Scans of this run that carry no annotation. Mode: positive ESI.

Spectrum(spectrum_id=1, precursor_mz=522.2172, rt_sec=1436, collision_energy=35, peaks={165.053: 222, 182.005: 999, 314.012: 37, 390.206: 175, 424.158: 26, 504.025: 57, 513.180: 24})

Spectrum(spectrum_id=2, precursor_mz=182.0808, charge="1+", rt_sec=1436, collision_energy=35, peaks={136.023: 242, 164.972: 999})

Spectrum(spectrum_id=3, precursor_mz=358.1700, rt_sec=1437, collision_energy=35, peaks={114.906: 33, 132.988: 55, 150.158: 35, 151.102: 999, 163.027: 26, 225.957: 28, 258.034: 77, 258.793: 160, 294.907: 719, 312.718: 185, 339.343: 55, 349.849: 37})

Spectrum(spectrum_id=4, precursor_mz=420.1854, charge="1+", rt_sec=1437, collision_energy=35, peaks={136.059: 71, 147.007: 26, 165.067: 150, 182.095: 999})

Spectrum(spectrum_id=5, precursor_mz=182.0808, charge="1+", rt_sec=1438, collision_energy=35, peaks={136.014: 252, 164.976: 999})

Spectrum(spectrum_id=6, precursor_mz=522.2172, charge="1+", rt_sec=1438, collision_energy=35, peaks={164.923: 112, 182.070: 999, 314.047: 31, 390.267: 199})

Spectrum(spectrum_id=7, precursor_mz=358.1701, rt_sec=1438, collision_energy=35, peaks={114.944: 26, 133.126: 36, 150.960: 999, 162.904: 22, 178.801: 48, 208.793: 87, 226.003: 21, 258.321: 73, 258.936: 178, 294.281: 148, 294.937: 718, 312.288: 70, 312.959: 151, 339.346: 83, 340.289: 302, 340.974: 207})

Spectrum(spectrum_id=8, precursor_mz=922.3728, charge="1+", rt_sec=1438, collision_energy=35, peaks={472.231: 115, 582.185: 240, 678.042: 212, 678.938: 115, 789.189: 298, 790.128: 999, 791.184: 150, 808.550: 75, 831.572: 187, 887.729: 246, 903.966: 105})

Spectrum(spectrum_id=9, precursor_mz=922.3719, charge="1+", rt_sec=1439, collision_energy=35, peaks={567.294: 320, 677.890: 270, 741.195: 677, 770.245: 569, 771.171: 392, 790.113: 999})

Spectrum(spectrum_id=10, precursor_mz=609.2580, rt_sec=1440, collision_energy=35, peaks={238.915: 224, 269.249: 176, 355.375: 334, 411.456: 165, 426.235: 164, 429.224: 208, 446.661: 329, 447.546: 440, 461.077: 243, 471.252: 174, 475.421: 410, 479.058: 229, 507.662: 217, 519.275: 694, 534.390: 704, 543.974: 495, 548.318: 473, 553.986: 189, 560.248: 713, 565.356: 269, 590.840: 999, 593.006: 227})

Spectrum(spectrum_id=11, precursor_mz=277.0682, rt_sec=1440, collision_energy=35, peaks={145.073: 33, 155.809: 23, 158.950: 27, 175.050: 27, 177.068: 73, 179.175: 36, 188.145: 26, 190.897: 26, 199.067: 70, 201.186: 36, 203.071: 25, 204.901: 102, 210.999: 117, 217.056: 232, 231.116: 140, 235.145: 999, 248.074: 73, 249.098: 76, 258.312: 232, 259.212: 361, 260.089: 29, 267.900: 65})

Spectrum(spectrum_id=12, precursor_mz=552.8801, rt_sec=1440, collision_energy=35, peaks={164.985: 138, 182.095: 999})

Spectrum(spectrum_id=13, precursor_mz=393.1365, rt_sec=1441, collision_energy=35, peaks={141.027: 59, 148.958: 130, 150.074: 100, 167.834: 54, 185.093: 46, 214.045: 37, 229.985: 422, 231.001: 999, 245.064: 31, 261.074: 115, 271.062: 31, 272.093: 36, 275.182: 184, 289.044: 38, 305.243: 59, 307.111: 32, 317.171: 82, 347.146: 190, 357.222: 82, 363.026: 68, 374.145: 38, 375.238: 201})

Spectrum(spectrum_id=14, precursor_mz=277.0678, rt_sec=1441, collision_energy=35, peaks={132.072: 33, 155.125: 26, 175.001: 25, 176.908: 70, 199.087: 72, 201.137: 73, 202.907: 38, 205.012: 36, 207.219: 26, 210.948: 59, 217.120: 141, 221.274: 27, 224.775: 31, 230.161: 49, 231.004: 187, 235.173: 999, 236.041: 40, 241.092: 38, 249.129: 58, 258.128: 257, 259.096: 449, 260.239: 81})

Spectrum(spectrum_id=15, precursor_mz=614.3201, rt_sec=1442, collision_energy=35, peaks={301.983: 142, 356.364: 153, 360.202: 251, 375.172: 149, 394.977: 150, 400.412: 156, 415.787: 161, 423.784: 207, 425.114: 81, 427.241: 131, 434.309: 167, 452.024: 615, 480.099: 413, 485.445: 433, 523.550: 150, 539.207: 274, 552.451: 201, 569.976: 999, 580.170: 300, 584.309: 161, 595.778: 560, 602.207: 769})

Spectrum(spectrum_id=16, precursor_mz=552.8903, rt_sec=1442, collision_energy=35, peaks={165.052: 152, 182.082: 999})

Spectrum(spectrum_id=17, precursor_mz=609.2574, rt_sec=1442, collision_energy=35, peaks={208.972: 321, 239.010: 396, 300.246: 243, 312.963: 193, 365.227: 228, 370.145: 233, 379.446: 324, 401.182: 567, 405.143: 215, 410.190: 295, 442.092: 229, 447.232: 693, 461.242: 203, 468.198: 292, 491.196: 322, 495.170: 599, 521.111: 219, 543.225: 333, 573.182: 319, 590.446: 771, 591.192: 999, 592.129: 694})

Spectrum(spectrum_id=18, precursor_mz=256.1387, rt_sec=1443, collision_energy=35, peaks={97.098: 40, 124.132: 38, 126.003: 24, 130.091: 152, 144.186: 21, 156.047: 27, 166.160: 24, 196.041: 41, 210.018: 148, 212.045: 43, 214.127: 56, 215.066: 160, 220.033: 24, 228.118: 79, 229.119: 50, 233.155: 88, 238.268: 500, 239.058: 999, 247.025: 42})

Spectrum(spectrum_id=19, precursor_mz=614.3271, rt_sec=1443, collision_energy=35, peaks={313.338: 389, 355.225: 465, 356.336: 779, 406.154: 320, 410.154: 171, 416.051: 183, 419.207: 322, 429.735: 285, 433.337: 416, 451.377: 774, 467.213: 412, 478.064: 163, 496.236: 161, 509.757: 212, 526.669: 626, 535.265: 270, 560.402: 551, 570.353: 999, 578.286: 200, 592.173: 505, 596.269: 861, 597.256: 298})

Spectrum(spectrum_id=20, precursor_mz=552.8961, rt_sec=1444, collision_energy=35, peaks={165.070: 138, 182.004: 999, 208.903: 25, 239.032: 38, 370.803: 32})

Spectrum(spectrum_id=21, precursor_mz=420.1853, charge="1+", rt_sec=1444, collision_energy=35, peaks={136.086: 109, 137.101: 43, 146.900: 26, 148.039: 44, 164.962: 129, 166.098: 112, 182.065: 999, 183.112: 618, 259.172: 24, 294.102: 84, 303.210: 24, 316.967: 107, 335.134: 24, 337.963: 26, 377.211: 33, 385.801: 27, 398.453: 25, 402.354: 29, 403.142: 78})

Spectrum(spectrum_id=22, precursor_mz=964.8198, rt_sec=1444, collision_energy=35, peaks={428.298: 426, 592.325: 590, 594.111: 365, 647.812: 617, 681.180: 519, 783.184: 703, 832.940: 999})

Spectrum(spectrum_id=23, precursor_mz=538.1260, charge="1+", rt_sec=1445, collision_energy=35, peaks={231.132: 65, 306.090: 109, 307.179: 63, 317.123: 50, 334.053: 999, 335.137: 558, 409.128: 778, 410.221: 497, 520.208: 98, 521.347: 102})

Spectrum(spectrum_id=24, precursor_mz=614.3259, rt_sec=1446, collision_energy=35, peaks={257.114: 255, 263.989: 190, 269.060: 180, 355.193: 180, 356.096: 988, 394.279: 285, 401.317: 160, 406.109: 527, 423.389: 292, 436.124: 152, 454.205: 260, 464.144: 175, 481.758: 482, 484.320: 328, 485.382: 670, 495.885: 464, 554.163: 364, 570.503: 417, 591.465: 283, 595.673: 999, 596.484: 320, 599.375: 399})

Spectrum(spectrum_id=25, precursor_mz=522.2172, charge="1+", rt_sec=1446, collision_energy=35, peaks={165.104: 131, 166.070: 45, 182.084: 999, 183.061: 606, 228.187: 31, 258.788: 28, 314.326: 73, 350.369: 26, 361.023: 100, 373.684: 26, 379.246: 48, 388.885: 56, 390.147: 159, 391.283: 373, 405.228: 74, 407.100: 57, 425.095: 121, 457.414: 34, 477.064: 164, 487.147: 33, 504.942: 129, 509.691: 68})

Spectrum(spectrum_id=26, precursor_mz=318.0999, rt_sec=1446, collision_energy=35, peaks={121.939: 41, 136.917: 65, 147.015: 30, 178.979: 540, 196.955: 999, 300.205: 47, 301.155: 21})

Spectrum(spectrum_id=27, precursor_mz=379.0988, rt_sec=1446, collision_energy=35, peaks={137.035: 111, 180.961: 298, 216.008: 73, 242.788: 64, 247.069: 61, 261.110: 413, 277.056: 119, 288.883: 137, 290.050: 158, 303.003: 99, 307.183: 77, 313.067: 92, 332.198: 84, 333.066: 156, 335.078: 61, 349.014: 132, 351.357: 69, 357.410: 58, 361.009: 999, 362.094: 53, 364.136: 92, 370.370: 174})

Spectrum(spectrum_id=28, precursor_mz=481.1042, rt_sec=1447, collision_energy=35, peaks={305.242: 20, 334.049: 31, 352.083: 999, 463.255: 69})

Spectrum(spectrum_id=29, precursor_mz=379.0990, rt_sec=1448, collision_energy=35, peaks={137.036: 205, 180.912: 318, 230.203: 43, 230.942: 64, 243.185: 40, 247.096: 58, 248.971: 40, 261.050: 378, 276.758: 147, 278.987: 100, 291.046: 61, 297.020: 76, 313.158: 144, 316.917: 62, 318.210: 45, 319.171: 90, 332.347: 106, 333.173: 108, 343.163: 73, 348.875: 68, 360.862: 999, 370.349: 70})

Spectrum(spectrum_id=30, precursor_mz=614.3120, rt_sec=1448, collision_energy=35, peaks={354.805: 296, 356.358: 413, 365.899: 266, 406.182: 699, 412.191: 193, 433.877: 220, 481.903: 203, 485.301: 269, 512.172: 220, 526.548: 224, 533.242: 371, 539.414: 215, 550.200: 220, 552.397: 490, 595.428: 567, 596.113: 999, 597.364: 196, 598.053: 651, 598.810: 545, 602.214: 415, 605.081: 884, 606.016: 353})

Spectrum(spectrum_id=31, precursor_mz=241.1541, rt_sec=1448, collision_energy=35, peaks={84.071: 238, 98.018: 32, 128.005: 370, 144.015: 206, 152.035: 25, 158.053: 24, 168.058: 52, 195.044: 30, 196.057: 999, 213.137: 72, 223.182: 60})

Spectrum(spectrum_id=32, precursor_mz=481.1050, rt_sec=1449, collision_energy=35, peaks={305.232: 29, 352.111: 999, 463.288: 55})

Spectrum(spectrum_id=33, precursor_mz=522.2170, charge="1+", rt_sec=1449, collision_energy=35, peaks={164.966: 93, 166.118: 91, 182.020: 999, 183.059: 450, 188.866: 34, 273.177: 81, 310.183: 40, 314.954: 40, 320.165: 33, 361.174: 49, 369.904: 28, 372.454: 22, 390.247: 167, 391.338: 115, 418.864: 29, 425.008: 40, 448.057: 37, 478.317: 42, 505.129: 143, 506.132: 57, 513.742: 45, 514.470: 124})

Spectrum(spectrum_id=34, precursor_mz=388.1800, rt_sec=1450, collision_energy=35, peaks={144.965: 57, 149.105: 41, 162.887: 226, 182.052: 68, 202.778: 78, 208.790: 999, 226.119: 180, 251.162: 58, 251.995: 99, 256.324: 48, 283.713: 115, 324.403: 78, 325.091: 463, 326.265: 119, 341.246: 95, 342.053: 52, 344.032: 99, 346.888: 39, 369.146: 160, 370.059: 255, 370.886: 957, 379.316: 169})

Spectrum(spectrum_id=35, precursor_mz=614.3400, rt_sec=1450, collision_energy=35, peaks={256.083: 102, 283.165: 219, 325.145: 145, 362.362: 315, 392.106: 406, 396.082: 393, 406.069: 266, 452.044: 320, 475.723: 829, 480.127: 177, 485.153: 590, 499.265: 528, 525.386: 312, 536.323: 319, 538.378: 257, 539.136: 138, 567.875: 153, 570.339: 661, 571.066: 163, 596.261: 999, 596.965: 161, 598.526: 215})

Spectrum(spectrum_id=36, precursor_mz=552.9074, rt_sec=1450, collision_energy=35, peaks={165.069: 136, 182.029: 999, 239.027: 123, 370.846: 77, 509.306: 28, 534.634: 24, 543.220: 21})

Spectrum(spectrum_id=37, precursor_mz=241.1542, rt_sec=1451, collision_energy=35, peaks={83.940: 230, 98.056: 43, 126.097: 29, 128.039: 282, 144.059: 145, 157.931: 25, 168.124: 46, 196.083: 999, 213.177: 85, 223.050: 65})

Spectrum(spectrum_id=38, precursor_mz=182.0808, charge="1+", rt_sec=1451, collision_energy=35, peaks={69.004: 28, 99.020: 27, 110.990: 41, 129.031: 96, 136.047: 28, 137.083: 177, 141.982: 487, 147.051: 552, 155.077: 32, 164.957: 999, 166.007: 713})

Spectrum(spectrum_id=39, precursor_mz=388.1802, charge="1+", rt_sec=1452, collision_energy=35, peaks={144.945: 81, 162.845: 168, 182.076: 68, 208.136: 99, 208.912: 999, 226.165: 266, 238.774: 54, 242.117: 78, 252.053: 90, 258.099: 56, 272.961: 144, 283.823: 64, 322.671: 42, 324.990: 577, 342.198: 108, 350.992: 52, 352.287: 63, 364.942: 113, 369.424: 130, 370.177: 354, 370.827: 446, 378.961: 150})

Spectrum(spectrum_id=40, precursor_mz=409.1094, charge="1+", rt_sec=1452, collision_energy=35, peaks={199.069: 41, 211.098: 391, 212.158: 159, 229.074: 52, 231.178: 82, 246.040: 111, 247.188: 94, 261.239: 69, 277.089: 42, 278.001: 77, 291.020: 173, 305.130: 53, 334.055: 999, 349.028: 55, 363.330: 75, 365.121: 64, 373.354: 45, 385.468: 59, 390.409: 90, 391.253: 381, 398.985: 52, 400.189: 128})

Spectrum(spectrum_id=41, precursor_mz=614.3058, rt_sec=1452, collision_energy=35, peaks={270.043: 83, 355.210: 309, 363.431: 80, 373.219: 186, 415.761: 160, 423.483: 76, 438.234: 159, 439.241: 114, 444.865: 121, 446.281: 167, 466.029: 90, 485.414: 169, 494.142: 125, 495.951: 284, 498.203: 98, 529.585: 177, 531.784: 98, 539.730: 163, 549.937: 168, 568.035: 94, 570.237: 120, 596.392: 999})

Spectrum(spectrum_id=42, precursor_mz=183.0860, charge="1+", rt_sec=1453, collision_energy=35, peaks={68.983: 40, 98.944: 24, 111.026: 36, 122.959: 21, 129.048: 106, 137.046: 141, 140.944: 32, 141.946: 490, 147.016: 594, 164.988: 999, 165.989: 491})

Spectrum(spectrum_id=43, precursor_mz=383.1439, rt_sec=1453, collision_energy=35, peaks={145.168: 27, 203.102: 97, 217.162: 51, 221.104: 90, 227.091: 55, 245.150: 69, 263.083: 625, 299.156: 33, 329.049: 44, 347.242: 138, 348.169: 46, 365.172: 999})

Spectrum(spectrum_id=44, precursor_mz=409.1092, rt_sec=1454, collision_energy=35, peaks={211.137: 365, 212.072: 214, 245.743: 57, 247.028: 89, 265.308: 71, 274.959: 67, 277.887: 139, 289.143: 68, 291.070: 87, 304.880: 57, 306.069: 71, 321.083: 62, 334.073: 999, 346.677: 76, 347.303: 102, 351.185: 74, 363.096: 149, 364.304: 80, 365.359: 90, 390.133: 152, 391.245: 574, 399.100: 58})

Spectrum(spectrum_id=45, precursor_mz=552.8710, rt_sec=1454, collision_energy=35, peaks={165.080: 96, 182.115: 999, 208.778: 65, 239.066: 95, 258.924: 66, 294.988: 53, 325.365: 43, 345.370: 53, 355.211: 43, 364.355: 51, 370.962: 204, 402.259: 46, 419.247: 34, 434.492: 40, 455.199: 35, 471.071: 38, 478.426: 42, 493.050: 52, 505.981: 49, 516.320: 44, 530.055: 60, 534.496: 147})

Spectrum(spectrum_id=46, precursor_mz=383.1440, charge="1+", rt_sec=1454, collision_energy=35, peaks={145.037: 34, 203.157: 89, 217.150: 64, 221.141: 128, 227.176: 57, 245.124: 83, 263.067: 595, 329.193: 39, 347.145: 147, 348.179: 58, 365.181: 999})

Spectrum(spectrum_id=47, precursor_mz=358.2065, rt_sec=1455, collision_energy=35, peaks={110.023: 134, 114.924: 45, 133.061: 53, 150.992: 999, 160.023: 26, 162.905: 38, 178.079: 160, 179.016: 30, 196.038: 523, 208.811: 199, 258.234: 27, 258.923: 180, 272.116: 42, 294.873: 846, 304.877: 23, 312.912: 153, 314.035: 20, 340.746: 498})

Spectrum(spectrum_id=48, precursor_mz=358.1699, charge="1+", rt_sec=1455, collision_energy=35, peaks={144.848: 75, 150.937: 417, 152.035: 225, 180.026: 137, 196.048: 247, 197.156: 261, 198.080: 560, 209.167: 77, 256.213: 92, 271.970: 90, 279.094: 83, 282.148: 107, 283.876: 90, 289.039: 111, 295.791: 72, 314.025: 206, 316.177: 111, 323.335: 79, 324.826: 927, 342.401: 999, 343.180: 210, 350.431: 110})

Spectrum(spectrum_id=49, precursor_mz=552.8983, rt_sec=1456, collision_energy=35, peaks={164.969: 90, 182.033: 999, 238.285: 100, 239.018: 179, 291.037: 104, 314.174: 79, 363.010: 54, 370.955: 271, 382.846: 48, 390.198: 77, 413.260: 64, 416.088: 46, 419.355: 57, 423.245: 76, 426.309: 53, 447.279: 96, 509.244: 132, 531.923: 58, 534.389: 49, 535.458: 52, 543.570: 105, 544.636: 48})

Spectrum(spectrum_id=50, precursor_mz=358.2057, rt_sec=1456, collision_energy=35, peaks={110.026: 70, 115.085: 33, 132.953: 33, 151.022: 999, 162.851: 29, 178.032: 141, 196.083: 579, 208.955: 117, 258.318: 80, 258.992: 179, 272.013: 22, 276.946: 21, 294.860: 711, 312.837: 155, 314.082: 21, 339.318: 37, 340.668: 477})

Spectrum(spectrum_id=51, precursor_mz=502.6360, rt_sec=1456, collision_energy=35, peaks={208.801: 333, 238.773: 999, 276.002: 157, 293.107: 163, 294.325: 254, 295.120: 198, 322.093: 224, 324.745: 202, 369.105: 325, 370.140: 607, 370.771: 813, 371.395: 170, 374.025: 262, 376.049: 267, 397.415: 313, 411.262: 179, 414.714: 204, 424.377: 160, 436.756: 654, 443.224: 190, 466.236: 581, 484.879: 643})

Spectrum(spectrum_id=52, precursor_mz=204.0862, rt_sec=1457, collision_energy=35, peaks={97.025: 27, 114.029: 66, 126.046: 180, 127.093: 21, 137.970: 27, 143.975: 109, 156.060: 88, 157.967: 85, 159.978: 28, 161.896: 106, 162.983: 999, 167.932: 197, 175.922: 77, 180.837: 281, 186.037: 864, 187.051: 21, 194.930: 28})

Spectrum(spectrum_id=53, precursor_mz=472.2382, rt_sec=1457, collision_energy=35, peaks={181.956: 149, 241.119: 170, 252.049: 140, 258.911: 309, 264.145: 999, 295.067: 220, 301.867: 392, 340.036: 429, 348.731: 122, 354.201: 191, 357.247: 133, 358.194: 116, 368.109: 146, 379.881: 154, 408.394: 381, 426.068: 739, 428.326: 264, 436.445: 335, 438.416: 163, 454.210: 341, 455.051: 326, 463.969: 149})

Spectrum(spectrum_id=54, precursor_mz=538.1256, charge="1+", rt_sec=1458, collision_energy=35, peaks={231.106: 68, 306.135: 121, 317.042: 53, 334.053: 999, 409.139: 730, 520.282: 115})

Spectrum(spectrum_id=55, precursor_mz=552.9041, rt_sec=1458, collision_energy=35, peaks={164.941: 72, 182.097: 999, 183.079: 58, 208.894: 36, 239.058: 160, 258.991: 90, 271.192: 37, 295.026: 103, 316.108: 67, 370.907: 340, 384.129: 43, 414.293: 39, 417.928: 40, 420.064: 139, 438.126: 38, 464.130: 55, 492.047: 45, 493.274: 73, 517.297: 44, 534.189: 210, 535.168: 158, 539.090: 76})

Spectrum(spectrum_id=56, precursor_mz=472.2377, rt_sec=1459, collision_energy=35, peaks={208.831: 168, 240.757: 135, 244.293: 142, 264.195: 999, 295.121: 515, 310.106: 525, 322.791: 145, 340.842: 137, 351.179: 150, 357.288: 178, 369.020: 169, 374.109: 191, 382.243: 175, 390.400: 180, 408.045: 167, 409.121: 159, 418.368: 164, 426.083: 904, 453.723: 363, 454.410: 890, 455.444: 142, 463.951: 127})

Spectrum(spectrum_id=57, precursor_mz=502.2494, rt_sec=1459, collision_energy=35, peaks={144.911: 91, 162.924: 160, 172.898: 48, 207.824: 67, 208.895: 275, 239.003: 999, 258.971: 58, 295.215: 127, 326.066: 60, 330.373: 97, 340.223: 158, 350.274: 134, 369.996: 267, 370.829: 320, 374.216: 50, 424.405: 96, 426.408: 54, 444.307: 74, 456.255: 70, 458.322: 83, 461.993: 80, 484.328: 145})

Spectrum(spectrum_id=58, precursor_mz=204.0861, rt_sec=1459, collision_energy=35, peaks={108.079: 27, 114.070: 48, 125.965: 263, 127.074: 37, 138.081: 30, 140.064: 24, 144.113: 120, 145.026: 27, 150.058: 20, 156.034: 155, 158.095: 88, 159.976: 43, 161.181: 23, 161.999: 140, 162.949: 999, 168.142: 173, 172.003: 30, 176.049: 63, 180.990: 210, 186.119: 891, 186.910: 22})

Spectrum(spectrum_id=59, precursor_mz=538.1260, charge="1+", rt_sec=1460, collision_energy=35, peaks={231.133: 69, 306.032: 117, 317.181: 43, 334.073: 999, 409.073: 745, 520.244: 130})

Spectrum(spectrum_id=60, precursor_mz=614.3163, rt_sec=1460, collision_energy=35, peaks={405.420: 285, 411.183: 241, 432.190: 509, 434.474: 265, 452.202: 478, 480.739: 247, 481.455: 665, 482.540: 284, 484.190: 545, 486.234: 274, 498.822: 431, 504.875: 410, 524.088: 303, 535.213: 296, 546.967: 999, 556.632: 555, 568.232: 567, 575.130: 328, 578.376: 264, 595.159: 648, 596.503: 422, 597.211: 626})

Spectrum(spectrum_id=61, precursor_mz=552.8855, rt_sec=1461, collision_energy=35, peaks={165.078: 182, 182.032: 999, 209.144: 182, 238.955: 213, 267.883: 60, 344.124: 54, 370.919: 249, 421.398: 86, 425.056: 51, 434.253: 51, 447.318: 82, 455.053: 110, 474.480: 58, 505.735: 50, 507.534: 159, 534.140: 96, 535.169: 175, 536.354: 87, 537.796: 108, 538.771: 76, 543.591: 173, 544.432: 205})

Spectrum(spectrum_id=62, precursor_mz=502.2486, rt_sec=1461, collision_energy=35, peaks={162.875: 91, 208.757: 260, 224.250: 62, 238.240: 174, 239.025: 999, 258.276: 68, 264.194: 80, 294.797: 184, 311.717: 80, 324.701: 100, 331.930: 66, 339.954: 236, 368.773: 54, 370.220: 170, 370.874: 702, 432.753: 69, 441.238: 50, 448.032: 50, 461.050: 47, 465.843: 95, 484.162: 251, 484.968: 50})

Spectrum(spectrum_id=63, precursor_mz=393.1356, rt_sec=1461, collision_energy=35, peaks={126.827: 81, 148.991: 420, 150.059: 147, 150.873: 78, 185.138: 233, 230.955: 999, 261.092: 868, 275.016: 110, 288.721: 92, 303.053: 257, 305.169: 267, 313.268: 105, 317.157: 265, 318.335: 128, 326.230: 68, 347.087: 281, 349.143: 103, 363.253: 230, 371.750: 71, 374.819: 480, 375.446: 249, 383.730: 120})

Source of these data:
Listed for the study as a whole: Petroselinum crispum, blank sample
Mass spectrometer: LTQ-FT (Thermo Fisher Scientific)
This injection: tissue: shoot; organism: Petroselinum crispum; cultivar: Paramount; treatment: cultivation shelf grown
Project: LC-MS analysis of parsley
Accession: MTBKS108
